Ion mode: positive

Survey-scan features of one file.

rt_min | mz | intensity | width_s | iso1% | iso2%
7.70 | 401.341 | 5.7e3 | 3 | 29 | -
7.70 | 362.242 | 3.8e3 | 3 | - | -
7.70 | 461.185 | 2.8e3 | 3 | - | -
7.70 | 622.435 | 2.1e3 | 4 | - | -
7.71 | 553.312 | 2.0e3 | 27 | 36 | -
7.71 | 457.347 | 3.5e3 | 5 | 36 | -
7.72 | 441.253 | 8.9e3 | 3 | 27 | -
7.72 | 379.282 | 6.4e3 | 3 | 19 | -
7.72 | 670.420 | 2.7e3 | 4 | - | -
7.72 | 414.274 | 2.2e3 | 2 | - | -
7.72 | 247.241 | 9.5e3 | 2 | 18 | -
7.72 | 546.486 | 6.9e3 | 11 | 35 | -
7.73 | 407.315 | 1.3e4 | 3 | 26 | -
7.73 | 722.508 | 3.0e3 | 37 | - | -
7.73 | 429.296 | 1.5e4 | 3 | 23 | -
7.73 | 363.266 | 3.9e3 | 2 | 56 | -
7.73 | 218.151 | 3.2e3 | 53 | - | -
7.73 | 559.390 | 2.0e3 | 3 | - | -
7.74 | 369.297 | 8.3e3 | 3 | - | -
7.74 | 399.258 | 5.1e3 | 4 | - | -
7.74 | 350.256 | 4.6e3 | 3 | 35 | -
7.74 | 649.468 | 3.2e3 | 3 | 31 | -
7.74 | 308.296 | 2.2e3 | 3 | - | -
7.74 | 353.264 | 1.3e4 | 3 | - | -
7.74 | 485.360 | 9.1e3 | 3 | 27 | -
7.74 | 185.115 | 7.3e3 | 33 | - | -
7.74 | 205.632 | 4.5e3 | 3 | 33 | -
7.74 | 239.234 | 3.9e3 | 3 | - | -
7.74 | 220.023 | 2.8e3 | 14 | - | -
7.75 | 744.593 | 5.5e3 | 11 | - | -
7.76 | 731.530 | 2.3e3 | 17 | - | -
7.76 | 271.151 | 2.2e3 | 4 | - | -
7.77 | 425.215 | 2.8e3 | 3 | - | -
7.77 | 740.530 | 2.1e3 | 8 | - | -
7.77 | 670.427 | 2.4e3 | 2 | - | -
7.77 | 750.541 | 2.2e3 | 4 | - | -
7.78 | 383.203 | 3.6e3 | 7 | - | -
7.79 | 510.354 | 7.1e3 | 3 | 26 | -
7.79 | 796.518 | 3.7e3 | 5 | - | -
7.79 | 719.578 | 2.0e3 | 26 | - | -
7.79 | 876.563 | 2.2e3 | 3 | - | -
7.80 | 210.127 | 3.6e3 | 3 | - | -
7.80 | 559.133 | 2.1e3 | 2 | 58 | -
7.81 | 574.386 | 9.9e3 | 4 | 26 | -
7.81 | 256.263 | 2.3e3 | 7 | - | -
7.82 | 375.227 | 1.1e4 | 2 | - | -
7.82 | 331.262 | 7.5e3 | 3 | - | -
7.82 | 387.182 | 3.6e3 | 3 | - | -
7.82 | 458.237 | 2.4e3 | 3 | - | -
7.82 | 606.557 | 2.0e3 | 17 | - | -
7.82 | 413.324 | 1.1e4 | 2 | - | -
7.82 | 481.203 | 5.7e3 | 3 | 25 | 39
7.82 | 104.107 | 5.5e3 | 7 | - | -
7.82 | 549.409 | 2.9e3 | 3 | 67 | -
7.82 | 415.213 | 2.8e3 | 4 | - | -
7.82 | 198.630 | 2.7e3 | 3 | - | -
7.82 | 721.403 | 2.3e3 | 2 | - | -
7.82 | 541.178 | 2.3e3 | 4 | - | -
7.82 | 447.256 | 2.1e3 | 2 | - | -
7.83 | 376.273 | 1.7e4 | 2 | 43 | -
7.83 | 425.275 | 7.3e3 | 3 | 35 | -
7.83 | 362.237 | 5.9e3 | 7 | - | -
7.83 | 227.627 | 4.8e3 | 3 | 35 | -
7.83 | 554.420 | 4.6e3 | 2 | 52 | -
7.83 | 368.284 | 4.0e3 | 2 | 66 | -
7.83 | 577.914 | 3.4e3 | 3 | 27 | -
7.83 | 218.641 | 3.2e3 | 3 | - | -
7.83 | 386.256 | 2.3e3 | 2 | - | -
7.83 | 536.370 | 9.2e3 | 3 | - | -
7.83 | 385.261 | 4.6e3 | 2 | 52 | -
7.83 | 458.242 | 2.8e3 | 4 | - | -
7.83 | 321.210 | 2.5e3 | 3 | - | -
7.83 | 452.222 | 2.3e3 | 3 | 41 | -
7.83 | 540.448 | 2.1e3 | 3 | - | -
7.84 | 765.543 | 2.9e3 | 3 | - | -
7.84 | 401.244 | 2.6e3 | 2 | - | -
7.84 | 494.317 | 8.2e3 | 34 | 19 | -
7.84 | 713.444 | 6.3e3 | 23 | 33 | -
7.84 | 743.555 | 3.2e3 | 4 | - | -
7.85 | 578.416 | 1.6e4 | 4 | 25 | -
7.85 | 289.250 | 1.1e4 | 3 | - | -
7.85 | 538.342 | 7.5e3 | 31 | - | -
7.85 | 301.075 | 7.4e3 | 26 | 22 | -
7.85 | 701.497 | 4.7e3 | 2 | - | -
7.85 | 490.383 | 2.4e3 | 2 | - | -
7.85 | 289.254 | 1.2e4 | 3 | - | -
7.85 | 600.398 | 1.0e4 | 3 | 27 | -
7.85 | 329.233 | 3.2e3 | 3 | - | -
7.85 | 749.522 | 2.6e3 | 7 | - | -
7.85 | 882.488 | 2.2e3 | 8 | - | -
7.85 | 597.340 | 2.2e3 | 29 | - | -
7.85 | 759.408 | 2.0e3 | 3 | - | -
7.86 | 345.210 | 1.2e4 | 3 | 21 | -
7.86 | 419.213 | 6.1e3 | 3 | - | -
7.86 | 792.583 | 4.0e3 | 7 | - | -
7.86 | 802.531 | 4.0e3 | 2 | - | -
7.86 | 848.542 | 3.6e3 | 9 | - | -
7.86 | 740.549 | 3.2e3 | 2 | - | -
7.86 | 487.201 | 2.9e3 | 6 | - | -
7.86 | 691.420 | 2.6e3 | 2 | - | -
7.86 | 679.467 | 2.2e3 | 3 | - | -
7.86 | 431.169 | 2.0e3 | 5 | - | -
7.87 | 769.583 | 3.3e3 | 6 | - | -
7.87 | 367.176 | 2.9e3 | 3 | - | -
7.87 | 538.484 | 2.3e3 | 3 | - | -
7.87 | 457.350 | 2.2e3 | 4 | - | -
7.87 | 147.933 | 2.4e3 | 3 | - | -
7.88 | 512.501 | 1.7e4 | 4 | 32 | -
7.88 | 559.130 | 1.4e4 | 2 | 41 | -
7.88 | 371.100 | 9.1e3 | 2 | 32 | 21
7.88 | 355.068 | 7.4e3 | 2 | 30 | -
7.88 | 100.510 | 4.5e3 | 25 | - | -
7.88 | 270.275 | 2.9e3 | 5 | - | -
7.88 | 438.498 | 2.1e3 | 3 | - | -
7.88 | 438.504 | 2.5e3 | 3 | - | -
7.88 | 866.526 | 2.0e3 | 20 | - | -
7.89 | 99.513 | 1.1e4 | 24 | - | -
7.89 | 100.957 | 5.4e3 | 31 | - | -
7.89 | 484.470 | 3.2e3 | 3 | - | -
7.89 | 91.009 | 2.6e3 | 25 | - | -
7.90 | 91.505 | 1.2e4 | 30 | - | -
7.90 | 165.990 | 8.1e3 | 75 | - | -
7.90 | 282.277 | 2.7e3 | 3 | - | -
7.90 | 167.986 | 3.3e3 | 60 | - | -
7.90 | 770.611 | 3.1e3 | 23 | - | -
7.91 | 236.073 | 5.1e3 | 31 | - | -
7.91 | 718.575 | 2.7e3 | 44 | - | -
7.91 | 371.263 | 2.6e3 | 9 | 40 | -
7.91 | 271.151 | 2.4e3 | 2 | - | -
7.91 | 327.200 | 2.1e3 | 22 | - | -
7.91 | 280.098 | 3.5e3 | 8 | - | -
7.91 | 230.141 | 2.2e3 | 2 | - | -
7.91 | 112.017 | 2.2e3 | 33 | - | -
7.91 | 883.510 | 2.1e3 | 4 | - | -
7.92 | 409.329 | 3.5e3 | 3 | - | -
7.92 | 92.503 | 2.2e3 | 29 | - | -
7.93 | 143.959 | 8.6e3 | 25 | - | -
7.93 | 142.988 | 5.7e3 | 26 | - | -
7.93 | 893.558 | 5.5e3 | 37 | - | -
7.93 | 406.263 | 4.9e3 | 35 | - | -
7.93 | 145.954 | 3.8e3 | 25 | - | -
7.94 | 565.363 | 1.3e4 | 3 | 31 | -
7.94 | 665.465 | 7.5e3 | 78 | - | -
7.94 | 865.520 | 3.0e3 | 19 | - | -
7.94 | 747.595 | 2.7e3 | 2 | - | -
7.94 | 909.534 | 2.3e3 | 13 | 52 | -
7.94 | 186.981 | 7.1e3 | 25 | - | -
7.94 | 236.070 | 4.3e3 | 8 | - | -
7.94 | 709.494 | 3.8e3 | 57 | - | -
7.94 | 381.296 | 3.5e3 | 3 | - | -
7.94 | 258.130 | 2.5e3 | 9 | - | -
7.95 | 328.319 | 3.5e3 | 3 | - | -
7.95 | 337.104 | 3.4e3 | 37 | - | -
7.95 | 69.994 | 2.7e3 | 30 | - | -
7.95 | 98.961 | 1.4e4 | 25 | - | -
7.95 | 140.995 | 1.3e4 | 27 | - | -
7.95 | 478.328 | 2.7e3 | 13 | 33 | -
7.96 | 280.095 | 3.2e3 | 8 | - | -
7.96 | 190.107 | 2.3e3 | 26 | - | -
7.97 | 184.986 | 1.7e4 | 25 | - | -
7.97 | 489.361 | 7.5e3 | 82 | - | -
7.97 | 472.361 | 6.5e3 | 8 | - | -
7.97 | 622.444 | 2.2e3 | 50 | - | -
7.98 | 217.104 | 7.3e3 | 13 | - | -
7.98 | 516.344 | 1.4e4 | 4 | 27 | -
7.98 | 604.435 | 3.0e3 | 7 | - | -
7.98 | 284.910 | 2.9e3 | 24 | - | -
7.99 | 166.107 | 4.3e3 | 23 | - | -
7.99 | 700.520 | 2.0e3 | 5 | - | -
7.99 | 428.335 | 7.1e3 | 11 | - | -
7.99 | 558.386 | 2.5e3 | 2 | - | -
8.00 | 242.282 | 2.6e3 | 18 | - | -
8.00 | 282.281 | 2.2e3 | 6 | - | -
8.00 | 167.989 | 3.0e3 | 3 | - | -
8.01 | 332.335 | 1.0e4 | 2 | - | -
8.01 | 280.098 | 7.5e3 | 5 | - | -
8.01 | 393.212 | 7.1e3 | 2 | - | -
8.01 | 310.311 | 6.2e3 | 2 | - | -
8.01 | 132.055 | 3.4e3 | 2 | - | -
8.01 | 111.020 | 5.6e3 | 31 | - | -
8.01 | 733.553 | 4.0e3 | 14 | - | -
8.01 | 271.158 | 2.2e3 | 5 | - | -
8.02 | 333.278 | 1.3e4 | 3 | - | -
8.02 | 389.197 | 1.0e4 | 3 | 22 | 38
8.02 | 760.865 | 8.3e3 | 12 | - | -
8.02 | 542.357 | 7.4e3 | 4 | 29 | -
8.02 | 744.593 | 6.5e3 | 25 | - | -
8.02 | 772.614 | 5.2e3 | 52 | - | -
8.02 | 731.532 | 3.7e3 | 16 | - | -
8.02 | 763.608 | 2.3e3 | 53 | - | -
8.02 | 564.339 | 2.1e3 | 3 | - | -
8.02 | 513.215 | 2.0e3 | 3 | - | -
8.02 | 184.072 | 1.2e4 | 55 | - | -
8.02 | 377.241 | 9.8e3 | 3 | 22 | -
8.02 | 603.529 | 4.3e3 | 3 | - | -
8.02 | 515.358 | 3.0e3 | 94 | - | -
8.02 | 790.554 | 3.0e3 | 3 | - | -
8.02 | 147.930 | 2.9e3 | 20 | - | -
8.02 | 894.559 | 2.6e3 | 20 | 83 | -
8.02 | 700.531 | 2.3e3 | 4 | - | -
8.02 | 764.540 | 2.1e3 | 6 | - | -
8.03 | 242.282 | 2.2e3 | 3 | - | -
8.03 | 883.501 | 2.1e3 | 24 | - | -
8.03 | 329.270 | 2.1e3 | 9 | 48 | -
8.03 | 217.107 | 6.8e3 | 5 | - | -
8.03 | 422.301 | 5.3e3 | 5 | 25 | -
8.03 | 360.322 | 2.6e3 | 6 | - | -
8.03 | 563.427 | 2.4e3 | 8 | - | -
8.03 | 667.559 | 2.4e3 | 2 | - | -
8.03 | 866.523 | 2.0e3 | 6 | - | -
8.04 | 460.270 | 2.4e3 | 12 | - | -
8.04 | 321.313 | 2.1e3 | 6 | - | -
8.05 | 399.255 | 2.0e3 | 4 | - | -
8.05 | 164.118 | 2.0e3 | 17 | - | -
8.06 | 538.423 | 7.2e3 | 2 | 28 | -
8.06 | 560.408 | 6.5e3 | 6 | 46 | -
8.06 | 229.142 | 7.0e3 | 5 | - | -
8.06 | 472.365 | 5.8e3 | 6 | - | -
8.06 | 242.285 | 2.5e3 | 3 | - | -
8.06 | 385.347 | 2.5e3 | 3 | - | -
8.06 | 230.141 | 2.4e3 | 2 | - | -
8.07 | 395.313 | 1.7e4 | 2 | 22 | -
8.07 | 445.335 | 3.8e3 | 84 | - | -
8.07 | 367.333 | 2.1e3 | 4 | - | -
8.07 | 730.538 | 1.3e4 | 26 | - | -
8.07 | 536.407 | 9.0e3 | 4 | - | -
8.07 | 354.284 | 5.4e3 | 26 | 29 | 23
8.07 | 400.304 | 3.8e3 | 65 | - | -
8.08 | 559.391 | 3.1e3 | 8 | - | -
8.08 | 271.158 | 2.4e3 | 2 | - | -
8.08 | 641.131 | 2.0e3 | 2 | - | -
8.08 | 564.436 | 7.9e3 | 4 | 28 | -
8.08 | 882.497 | 3.2e3 | 11 | - | -
8.08 | 826.561 | 2.2e3 | 15 | - | -
8.09 | 562.423 | 5.1e3 | 9 | - | -
8.09 | 825.479 | 2.0e3 | 32 | - | -
8.09 | 586.420 | 7.0e3 | 3 | 28 | -
8.09 | 558.386 | 5.5e3 | 4 | - | -
8.09 | 882.490 | 3.0e3 | 10 | - | -
8.09 | 561.408 | 2.4e3 | 8 | - | -
8.10 | 867.542 | 1.7e4 | 26 | 38 | -
8.10 | 584.405 | 3.8e3 | 6 | - | -
8.10 | 372.291 | 3.6e3 | 6 | 21 | -
8.10 | 740.532 | 3.3e3 | 6 | - | -
8.10 | 158.964 | 2.4e3 | 36 | - | -
8.10 | 226.952 | 2.2e3 | 20 | - | -
8.10 | 889.526 | 5.2e3 | 25 | 46 | -
8.10 | 865.520 | 3.3e3 | 9 | - | -
8.10 | 797.518 | 3.2e3 | 19 | - | -
8.10 | 466.534 | 3.2e3 | 4 | 36 | -
8.12 | 540.534 | 1.2e4 | 4 | 32 | -
8.12 | 218.151 | 2.9e3 | 16 | - | -
8.12 | 166.107 | 3.2e3 | 2 | - | -
8.12 | 280.098 | 2.5e3 | 2 | - | -
8.13 | 546.393 | 2.5e3 | 8 | 32 | -
8.13 | 271.158 | 2.0e3 | 2 | - | -
8.14 | 339.287 | 4.0e3 | 3 | 20 | -
8.14 | 670.422 | 3.8e3 | 11 | - | -
8.14 | 230.141 | 2.1e3 | 3 | - | -
8.14 | 510.299 | 4.4e3 | 3 | 31 | -
8.14 | 437.196 | 4.3e3 | 9 | - | -
8.14 | 283.265 | 2.7e3 | 3 | - | -
8.14 | 863.508 | 2.2e3 | 32 | 67 | -
8.15 | 380.208 | 1.7e4 | 4 | 20 | 34
8.15 | 725.830 | 1.7e4 | 2 | - | -
8.15 | 876.566 | 1.4e4 | 4 | 37 | -
8.15 | 802.534 | 1.3e4 | 3 | - | -
8.15 | 339.182 | 1.2e4 | 4 | 18 | 33
8.15 | 666.479 | 1.1e4 | 3 | 35 | -
8.15 | 820.523 | 9.9e3 | 8 | 36 | 49
8.15 | 741.533 | 9.5e3 | 21 | 73 | -
8.15 | 740.552 | 8.9e3 | 3 | - | -
8.15 | 835.661 | 7.9e3 | 7 | - | -
8.15 | 780.837 | 5.4e3 | 2 | - | -
8.15 | 816.583 | 5.4e3 | 3 | 32 | -
8.15 | 764.547 | 4.9e3 | 3 | - | -
8.15 | 558.387 | 4.4e3 | 2 | - | -
8.15 | 437.192 | 4.3e3 | 12 | - | -
8.15 | 721.472 | 3.3e3 | 3 | - | -
8.15 | 803.522 | 3.3e3 | 3 | - | -
8.15 | 739.515 | 3.3e3 | 4 | - | -
8.15 | 630.449 | 2.6e3 | 4 | 62 | -
8.15 | 638.452 | 2.5e3 | 13 | - | -
8.15 | 837.675 | 2.5e3 | 4 | - | -
8.15 | 599.504 | 2.5e3 | 15 | 40 | -
8.15 | 553.311 | 2.4e3 | 11 | 38 | -
8.15 | 783.217 | 2.4e3 | 2 | - | -
8.15 | 700.522 | 2.4e3 | 8 | - | -
8.15 | 457.399 | 2.2e3 | 9 | - | -
8.15 | 265.253 | 1.6e4 | 3 | 17 | -
8.15 | 804.839 | 1.6e4 | 2 | - | -
8.15 | 872.535 | 1.5e4 | 4 | 35 | 21
8.15 | 361.233 | 1.3e4 | 52 | 26 | -
8.15 | 770.504 | 1.2e4 | 13 | 39 | -
8.15 | 748.525 | 1.2e4 | 26 | 58 | -
8.15 | 792.587 | 1.1e4 | 3 | - | -
8.15 | 808.871 | 1.0e4 | 2 | - | -
8.15 | 848.538 | 8.8e3 | 4 | 32 | -
8.15 | 745.482 | 7.5e3 | 3 | - | -
8.15 | 818.600 | 7.4e3 | 3 | 33 | -
8.15 | 836.608 | 6.5e3 | 3 | - | -
8.15 | 793.555 | 6.2e3 | 2 | - | -
8.15 | 790.554 | 5.7e3 | 4 | - | -
8.15 | 846.523 | 5.7e3 | 4 | 27 | -
8.15 | 774.542 | 5.3e3 | 17 | 36 | -
8.15 | 896.535 | 4.8e3 | 5 | 46 | 20
8.15 | 327.224 | 4.5e3 | 3 | - | -
8.15 | 814.568 | 4.2e3 | 3 | 28 | -
8.15 | 414.271 | 3.3e3 | 14 | - | -
8.15 | 283.261 | 2.8e3 | 2 | - | -
8.15 | 729.522 | 2.7e3 | 2 | - | -
8.15 | 747.488 | 2.5e3 | 4 | - | -
8.15 | 711.407 | 2.3e3 | 3 | 48 | -
8.15 | 866.535 | 2.2e3 | 10 | - | -
8.15 | 509.283 | 2.2e3 | 10 | - | -
8.15 | 475.155 | 2.1e3 | 3 | - | -
8.15 | 826.537 | 2.1e3 | 2 | - | -
8.15 | 682.569 | 2.0e3 | 3 | - | -
8.15 | 913.526 | 2.0e3 | 18 | - | -
8.16 | 463.203 | 2.7e3 | 5 | - | -
8.16 | 597.341 | 2.6e3 | 11 | - | -
8.16 | 719.460 | 2.3e3 | 3 | 55 | -
8.16 | 844.523 | 2.2e3 | 14 | - | -
8.18 | 167.991 | 2.1e3 | 16 | - | -
8.18 | 147.933 | 3.4e3 | 13 | - | -
8.19 | 865.523 | 2.2e3 | 7 | - | -
8.19 | 292.113 | 2.0e3 | 13 | - | -
8.20 | 158.154 | 2.9e3 | 113 | - | -
8.20 | 802.519 | 2.5e3 | 4 | - | -
8.20 | 339.343 | 2.3e3 | 7 | - | -
8.20 | 770.613 | 2.6e3 | 17 | - | -
8.21 | 354.286 | 6.4e3 | 42 | - | -
8.21 | 612.438 | 2.2e3 | 4 | - | -
8.21 | 383.203 | 8.6e3 | 22 | - | -
8.21 | 590.450 | 2.7e3 | 5 | 40 | -
8.22 | 681.576 | 3.9e3 | 3 | 51 | -
8.22 | 230.144 | 2.4e3 | 4 | - | -
8.23 | 473.300 | 1.6e4 | 3 | 22 | -
8.23 | 746.599 | 9.9e3 | 65 | - | -
8.23 | 728.583 | 2.2e3 | 3 | - | -
8.24 | 451.316 | 9.2e3 | 3 | 24 | -
8.24 | 651.566 | 4.7e3 | 4 | 43 | -
8.24 | 882.488 | 2.1e3 | 5 | - | -
8.25 | 229.142 | 7.5e3 | 7 | - | -
8.25 | 242.285 | 2.5e3 | 2 | - | -
8.26 | 194.153 | 1.4e4 | 144 | - | -
8.26 | 747.604 | 3.8e3 | 66 | - | -
8.26 | 437.188 | 2.3e3 | 2 | - | -
8.26 | 719.629 | 9.0e3 | 4 | 42 | 13
8.26 | 327.201 | 2.1e3 | 5 | - | -
8.27 | 341.303 | 2.4e3 | 3 | - | -
8.28 | 876.575 | 2.7e3 | 3 | - | -
8.28 | 359.241 | 5.7e3 | 90 | - | -
8.28 | 512.502 | 3.9e3 | 5 | - | -
8.29 | 421.234 | 2.8e3 | 58 | - | -
8.29 | 271.158 | 2.4e3 | 3 | - | -
8.30 | 336.325 | 8.7e3 | 3 | 20 | -
8.30 | 230.141 | 2.9e3 | 14 | - | -
8.31 | 568.429 | 7.0e3 | 3 | 39 | -
8.31 | 494.565 | 7.0e3 | 3 | 35 | -
8.31 | 236.073 | 5.1e3 | 10 | - | -
8.31 | 190.109 | 2.1e3 | 7 | - | -
8.31 | 882.498 | 2.0e3 | 2 | - | -
8.32 | 516.384 | 3.7e3 | 14 | - | -
8.32 | 242.282 | 2.5e3 | 2 | - | -
8.32 | 164.118 | 2.4e3 | 52 | - | -
8.32 | 384.311 | 2.3e3 | 6 | - | -
8.32 | 280.098 | 4.0e3 | 12 | - | -
8.32 | 399.249 | 2.8e3 | 27 | - | -
8.34 | 744.592 | 3.7e3 | 7 | - | -
8.34 | 283.175 | 2.0e3 | 8 | - | -
8.35 | 428.335 | 5.9e3 | 23 | - | -
8.35 | 247.167 | 5.4e3 | 56 | - | -
8.35 | 372.292 | 3.6e3 | 4 | - | -
8.35 | 560.418 | 2.7e3 | 2 | - | -
8.36 | 357.136 | 7.0e3 | 93 | - | -
8.36 | 560.410 | 2.6e3 | 4 | - | -
8.36 | 604.444 | 2.0e3 | 8 | - | -
8.36 | 568.566 | 2.3e3 | 4 | 37 | -
8.37 | 217.104 | 7.9e3 | 4 | - | -
8.37 | 190.106 | 2.6e3 | 4 | - | -
8.37 | 152.118 | 2.1e3 | 19 | - | -
8.37 | 341.303 | 8.2e3 | 3 | - | -
8.37 | 425.215 | 6.0e3 | 64 | - | -
8.37 | 312.091 | 3.3e3 | 4 | 22 | 25
8.37 | 171.149 | 2.2e3 | 36 | - | -
8.37 | 327.201 | 2.0e3 | 3 | - | -
8.38 | 610.577 | 3.7e3 | 4 | 35 | -
8.38 | 353.143 | 2.1e3 | 11 | - | -
8.39 | 633.152 | 4.8e3 | 3 | 55 | 46
8.39 | 702.561 | 2.9e3 | 6 | - | -
8.39 | 371.098 | 2.4e3 | 3 | 30 | -
8.39 | 355.074 | 2.4e3 | 3 | - | -
8.39 | 195.156 | 2.0e3 | 107 | - | -
8.40 | 218.151 | 2.6e3 | 28 | - | -
8.40 | 355.068 | 2.6e3 | 3 | 32 | -
8.40 | 242.282 | 2.5e3 | 4 | - | -
8.41 | 248.055 | 3.7e3 | 43 | 16 | -
8.41 | 271.158 | 2.4e3 | 3 | - | -
8.42 | 245.099 | 2.1e3 | 62 | - | -
